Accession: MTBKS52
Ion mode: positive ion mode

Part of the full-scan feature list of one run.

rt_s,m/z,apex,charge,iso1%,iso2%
113,346.049,8.1e1,-,-,-
113,219.129,4.2e1,-,-,-
113,275.555,4.0e1,-,-,-
113,189.954,2.8e1,-,-,-
114,148.056,2.3e1,-,-,-
115,241.149,6.8e1,-,-,-
115,549.227,1.4e1,-,-,-
116,169.008,3.7e1,-,-,-
116,142.046,1.5e1,-,-,-
117,462.243,5.4e1,-,-,-
117,260.155,4.6e1,-,-,-
118,410.998,1.6e1,-,-,-
119,121.063,3.0e1,-,-,-
119,914.280,1.4e1,-,-,-
120,318.155,1.4e1,-,-,-
120,130.962,2.5e1,-,-,-
121,780.289,4.2e1,-,-,-
121,233.142,5.3e1,-,-,-
121,116.066,3.8e1,-,-,-
122,288.200,3.3e1,-,-,-
122,284.095,5.9e1,-,-,-
122,193.120,1.5e1,-,-,-
125,241.152,4.3e1,-,-,-
127,113.963,3.4e1,-,-,-
127,288.196,2.2e1,-,-,-
127,246.139,1.9e1,-,-,-
129,130.965,3.4e1,-,-,-
129,203.137,3.7e1,-,-,-
130,123.042,1.8e1,-,-,-
131,186.951,1.7e1,-,-,-
132,481.092,3.8e1,-,-,-
135,141.956,4.3e1,-,-,-
136,177.098,2.5e1,-,-,-
136,323.062,2.3e1,-,-,-
136,203.135,6.3e1,-,-,-
138,347.185,2.7e1,-,-,-
138,356.014,2.5e1,-,-,-
138,303.141,2.2e1,-,-,-
138,303.133,2.2e1,-,-,-
138,308.118,1.6e1,-,-,-
139,189.120,5.5e1,-,-,-
139,268.102,1.7e1,-,-,-
140,111.019,1.5e1,-,-,-
140,158.959,7.1e1,-,-,-
140,347.106,1.5e1,-,-,-
141,283.122,6.1e1,-,-,-
142,120.080,1.7e1,-,-,-
142,374.099,5.4e1,-,-,-
142,271.066,3.2e1,-,-,-
142,314.178,3.0e1,-,-,-
142,215.137,2.4e1,-,-,-
143,145.929,1.4e1,-,-,-
143,217.152,6.2e1,-,-,-
145,128.947,3.4e1,-,-,-
145,114.968,1.5e1,-,-,-
145,179.044,2.1e1,-,-,-
145,314.175,1.5e1,-,-,-
146,121.084,2.5e1,-,-,-
147,169.045,4.5e1,-,-,-
149,186.953,2.6e1,-,-,-
149,141.958,3.5e1,-,-,-
150,288.186,2.0e1,-,-,-
150,113.959,4.6e1,-,-,-
150,116.066,2.5e1,-,-,-
153,322.204,5.7e1,-,-,-
153,149.053,5.2e1,-,-,-
153,103.051,5.1e1,-,-,-
153,107.048,3.1e1,-,-,-
155,344.078,3.3e1,-,-,-
155,434.147,6.1e1,-,-,-
155,137.059,4.2e1,-,-,-
156,128.948,4.9e1,-,-,-
156,158.959,7.7e1,-,-,-
156,434.152,6.6e1,-,-,-
156,745.358,5.4e1,-,-,-
156,206.039,2.6e1,-,-,-
157,368.092,8.3e1,-,-,-
157,111.018,1.9e1,-,-,-
157,332.174,3.0e1,-,-,-
157,145.925,1.6e1,-,-,-
158,137.018,2.8e1,-,-,-
159,369.990,6.3e1,-,-,-
159,261.038,6.8e1,-,-,-
159,249.122,5.0e1,-,-,-
159,155.027,4.1e1,-,-,-
160,382.160,5.1e1,-,-,-
160,195.116,3.0e1,-,-,-
161,158.003,1.8e1,-,-,-
162,319.031,3.2e1,-,-,-
162,141.954,2.9e1,-,-,-
162,422.147,3.0e1,-,-,-
163,286.168,2.5e1,-,-,-
163,201.121,2.0e1,-,-,-
165,177.051,2.0e1,-,-,-
166,171.027,3.5e1,-,-,-
166,158.077,2.4e1,-,-,-
167,274.169,2.6e1,-,-,-
167,720.168,2.5e1,-,-,-
168,128.951,4.9e1,-,-,-
168,130.964,4.6e1,-,-,-
168,449.218,1.5e1,-,-,-
169,141.953,3.5e1,-,-,-
171,132.099,2.9e1,-,-,-
171,186.956,2.4e1,-,-,-
172,189.119,4.2e1,-,-,-
172,143.115,2.0e1,-,-,-
173,158.001,1.4e1,-,-,-
174,128.951,4.4e1,-,-,-
174,363.157,3.5e1,-,-,-
174,288.188,2.9e1,-,-,-
174,360.200,2.1e1,-,-,-
175,111.016,1.8e1,-,-,-
175,179.126,1.7e1,-,-,-
176,135.099,4.3e1,-,-,-
176,476.165,4.2e1,-,-,-
176,335.103,5.6e1,-,-,-
177,342.202,5.9e1,-,-,-
178,332.210,4.0e1,-,-,-
179,235.058,3.9e1,-,-,-
180,130.964,4.1e1,-,-,-
181,461.208,1.4e1,-,-,-
182,158.957,8.1e1,-,-,-
183,186.951,3.3e1,-,-,-
183,131.066,2.2e1,-,-,-
183,217.065,5.9e1,-,-,-
183,158.000,1.6e1,-,-,-
184,113.961,5.0e1,-,-,-
184,206.040,2.6e1,-,-,-
185,111.017,2.5e1,-,-,-
185,231.164,8.4e1,-,-,-
187,229.151,8.0e1,-,-,-
187,128.948,4.2e1,-,-,-
188,348.172,1.9e1,-,-,-
188,280.129,1.6e1,-,-,-
188,141.956,3.5e1,-,-,-
189,145.929,1.4e1,-,-,-
190,128.945,3.4e1,-,-,-
191,186.951,2.4e1,-,-,-
191,303.137,1.6e1,-,-,-
191,531.271,2.3e1,-,-,-
192,206.096,8.1e1,-,-,-
193,308.158,4.4e1,-,-,-
193,231.059,2.9e1,-,-,-
194,406.129,8.2e1,-,-,-
194,249.070,7.8e1,-,-,-
194,411.081,7.1e1,-,-,-
194,830.101,2.4e1,-,-,-
194,353.081,7.5e1,-,-,-
195,599.139,4.9e1,1,31,-
196,563.224,2.4e1,-,-,-
196,743.183,3.3e1,-,-,-
196,530.252,2.4e1,-,-,-
198,130.962,4.3e1,-,-,-
200,128.948,3.4e1,-,-,-
203,157.999,1.4e1,-,-,-
204,111.980,1.7e1,-,-,-
205,147.041,3.6e1,-,-,-
209,381.109,2.8e1,-,-,-
209,581.136,2.6e1,-,-,-
209,141.953,3.3e1,-,-,-
209,279.132,1.6e1,-,-,-
210,584.141,1.5e1,-,-,-
211,131.066,3.3e1,-,-,-
211,627.149,2.9e1,-,-,-
212,111.017,2.4e1,-,-,-
213,457.102,8.5e1,-,-,-
213,158.959,7.6e1,-,-,-
213,417.224,2.2e1,-,-,-
214,743.186,7.5e1,-,-,-
214,117.088,5.2e1,-,-,-
214,127.072,4.9e1,-,-,-
214,163.091,3.7e1,-,-,-
214,379.052,2.7e1,-,-,-
214,377.171,2.5e1,-,-,-
216,597.133,5.8e1,-,-,-
216,680.057,3.5e1,-,-,-
217,608.092,8.5e1,-,-,-
217,1183.245,4.2e1,-,-,-
217,582.529,4.1e1,-,-,-
217,605.103,1.5e1,-,-,-
217,584.514,5.5e1,-,-,-
217,481.102,2.4e1,-,-,-
217,611.122,1.8e1,-,-,-
218,130.156,3.0e1,-,-,-
218,438.177,7.7e1,-,-,-
219,382.233,2.5e1,-,-,-
220,728.204,3.0e1,-,-,-
220,468.112,4.4e1,-,-,-
221,450.093,3.7e1,-,-,-
221,595.149,1.4e1,-,-,-
222,147.040,6.3e1,-,-,-
222,359.222,1.6e1,-,-,-
223,616.250,2.4e1,-,-,-
224,743.185,7.6e1,-,-,-
224,128.950,4.1e1,-,-,-
224,420.236,6.6e1,-,-,-
224,727.194,5.7e1,-,-,-
224,141.958,3.0e1,-,-,-
225,667.835,6.4e1,-,-,-
225,111.014,2.0e1,-,-,-
226,668.323,4.7e1,-,-,-
226,128.947,3.6e1,-,-,-
226,113.960,4.9e1,-,-,-
226,407.161,4.1e1,-,-,-
227,265.146,7.9e1,-,-,-
227,130.966,3.3e1,-,-,-
228,1214.171,7.8e1,-,-,-
228,1163.275,7.0e1,-,-,-
228,681.061,5.4e1,-,-,-
228,1184.255,3.7e1,-,-,-
228,619.095,2.9e1,-,-,-
228,177.052,1.7e1,-,-,-
228,332.219,1.6e1,-,-,-
229,614.132,5.3e1,-,-,-
229,607.590,5.1e1,-,-,-
229,1185.277,1.9e1,-,-,-
229,680.054,5.9e1,-,-,-
229,207.059,2.4e1,-,-,-
229,743.193,1.4e1,-,-,-
230,407.154,5.5e1,-,-,-
230,596.138,4.4e1,-,-,-
230,177.046,2.8e1,-,-,-
231,564.121,6.5e1,-,-,-
231,338.534,2.9e1,-,-,-
231,598.134,2.2e1,-,-,-
231,608.091,8.4e1,-,-,-
231,634.042,8.4e1,-,-,-
232,1164.283,4.1e1,-,-,-
232,113.963,3.0e1,-,-,-
232,302.200,2.5e1,-,-,-
232,581.694,2.1e1,-,-,-
233,1711.413,6.3e1,-,-,-
233,1184.216,3.2e1,-,-,-
233,592.593,3.0e1,-,-,-
233,1168.238,2.9e1,-,-,-
233,592.103,5.5e1,-,-,-
233,341.130,3.4e1,-,-,-
234,1182.182,5.0e1,-,-,-
234,625.151,4.2e1,-,-,-
234,445.102,2.5e1,-,-,-
234,1175.278,6.1e1,-,-,-
235,209.148,6.5e1,-,-,-
235,628.137,2.6e1,-,-,-
236,614.597,8.5e1,-,-,-
236,1243.266,4.8e1,-,-,-
236,545.015,3.0e1,-,-,-
237,681.140,2.0e1,-,-,-
238,179.065,2.7e1,-,-,-
238,461.249,3.3e1,-,-,-
238,177.048,2.6e1,-,-,-
238,186.955,2.4e1,-,-,-
239,292.171,2.1e1,-,-,-
239,158.955,7.6e1,-,-,-
239,435.966,4.9e1,-,-,-
240,431.989,5.9e1,-,-,-
240,726.013,4.3e1,-,-,-
240,727.006,2.9e1,-,-,-
240,635.271,2.2e1,-,-,-
242,209.149,8.4e1,-,-,-
242,111.013,2.1e1,-,-,-
242,353.044,4.8e1,-,-,-
242,155.068,3.0e1,-,-,-
243,141.958,2.6e1,-,-,-
243,186.970,1.4e1,-,-,-
244,567.332,7.2e1,-,-,-
244,451.111,5.9e1,-,-,-
244,664.059,5.3e1,-,-,-
244,1130.271,6.7e1,-,-,-
245,957.111,6.6e1,-,-,-
245,433.099,6.5e1,-,-,-
245,1294.147,3.7e1,-,-,-
245,434.003,7.0e1,-,-,-
246,788.195,6.2e1,-,-,-
246,732.030,3.6e1,-,-,-
246,596.148,1.5e1,-,-,-
247,610.242,3.0e1,-,-,-
247,481.089,3.4e1,-,-,-
247,186.955,2.3e1,-,-,-
248,151.035,7.9e1,-,-,-
248,447.076,3.4e1,-,-,-
249,773.176,7.8e1,-,-,-
249,1746.304,3.9e1,-,-,-
250,619.051,7.5e1,1,29,-
250,603.094,5.5e1,-,-,-
250,565.704,5.3e1,-,-,-
250,593.110,5.2e1,-,-,-
250,588.114,4.7e1,-,-,-
250,584.106,2.9e1,-,-,-
250,619.061,6.8e1,-,-,-
250,569.461,6.6e1,-,-,-
250,664.054,5.8e1,-,-,-
250,330.545,2.9e1,-,-,-
251,592.095,6.5e1,2,62,-
251,610.258,3.1e1,-,-,-
251,665.058,4.2e1,-,-,-
251,591.591,3.3e1,-,-,-
251,581.138,2.1e1,-,-,-
252,181.046,7.3e1,-,-,-
252,157.996,1.6e1,-,-,-
253,634.206,7.7e1,-,-,-
253,130.963,3.9e1,-,-,-
253,177.051,3.6e1,-,-,-
253,141.957,2.7e1,-,-,-
254,612.150,3.1e1,-,-,-
254,610.252,2.1e1,-,-,-
255,593.139,3.9e1,-,-,-
255,625.162,1.8e1,-,-,-
256,235.619,3.7e1,-,-,-
256,449.095,5.7e1,-,-,-
257,529.029,3.1e1,-,-,-
257,651.078,5.9e1,-,-,-
257,595.727,5.6e1,-,-,-
257,1214.243,1.8e1,-,-,-
258,1783.438,7.9e1,1,90,-
258,552.305,7.3e1,-,-,-
258,599.048,5.6e1,-,-,-
258,325.032,2.0e1,-,-,-
258,1227.249,3.3e1,-,-,-
258,613.156,1.5e1,-,-,-
259,694.077,2.0e1,-,-,-
259,577.140,8.3e1,1,25,-
259,339.074,7.0e1,-,-,-
259,918.329,1.9e1,-,-,-
260,111.017,2.7e1,-,-,-
261,612.157,3.0e1,-,-,-
261,579.166,5.6e1,-,-,-
261,815.203,5.5e1,-,-,-
262,186.951,2.3e1,-,-,-
262,609.266,1.5e1,-,-,-
263,395.087,8.1e1,-,-,-
263,779.157,8.1e1,-,-,-
263,197.074,7.5e1,-,-,-
263,105.031,5.6e1,-,-,-
263,202.084,5.5e1,-,-,-
263,337.051,5.1e1,-,-,-
264,759.749,3.4e1,-,-,-
264,771.202,6.9e1,-,-,-
265,820.174,3.3e1,-,-,-
265,1412.358,6.6e1,-,-,-
265,625.749,5.9e1,-,-,-
265,809.171,4.2e1,-,-,-
265,1465.252,3.8e1,-,-,-
266,1249.314,6.9e1,1,56,-
266,373.236,4.5e1,-,-,-
266,841.112,3.6e1,-,-,-
266,840.099,2.8e1,-,-,-
266,653.133,1.4e1,-,-,-
266,1271.289,5.1e1,1,92,-
266,785.166,3.5e1,-,-,-
266,786.177,3.2e1,-,-,-
266,657.148,3.0e1,-,-,-
267,235.179,3.2e1,-,-,-
268,209.073,2.8e1,-,-,-
268,804.402,1.8e1,-,-,-
269,611.134,6.5e1,-,-,-
269,249.108,2.7e1,-,-,-
269,612.149,2.3e1,-,-,-
269,594.132,1.9e1,-,-,-
270,113.959,4.4e1,-,-,-
270,128.948,4.2e1,-,-,-
270,542.182,2.0e1,-,-,-
270,536.209,4.6e1,-,-,-
270,772.208,3.3e1,-,-,-
270,141.953,2.8e1,-,-,-
272,777.058,4.3e1,-,-,-
272,309.053,3.9e1,-,-,-
272,201.117,1.8e1,-,-,-
273,141.956,2.9e1,-,-,-
275,771.675,1.4e1,-,-,-
275,609.158,7.6e1,-,-,-
275,565.149,3.3e1,-,-,-
275,186.954,2.7e1,-,-,-
277,461.753,5.9e1,-,-,-
277,111.977,1.9e1,-,-,-
278,370.237,5.9e1,-,-,-
278,356.220,5.6e1,-,-,-
278,113.961,4.8e1,-,-,-
279,670.156,7.1e1,-,-,-
279,193.078,2.7e1,-,-,-
279,374.225,1.5e1,-,-,-
280,137.057,6.2e1,-,-,-
281,360.197,2.7e1,-,-,-
281,789.191,2.6e1,-,-,-
281,554.242,1.9e1,-,-,-
282,344.251,2.8e1,-,-,-
282,540.229,4.9e1,-,-,-
284,557.148,6.1e1,-,-,-
284,754.231,3.2e1,-,-,-
284,596.158,5.9e1,-,-,-
284,533.190,2.5e1,-,-,-
284,573.165,1.5e1,-,-,-
285,832.218,3.7e1,-,-,-
285,735.869,3.6e1,-,-,-
285,423.112,2.1e1,-,-,-
286,186.953,3.0e1,-,-,-
287,624.252,3.1e1,-,-,-
287,111.982,1.5e1,-,-,-
288,130.963,5.1e1,-,-,-
288,596.164,4.8e1,-,-,-
289,113.963,3.3e1,-,-,-
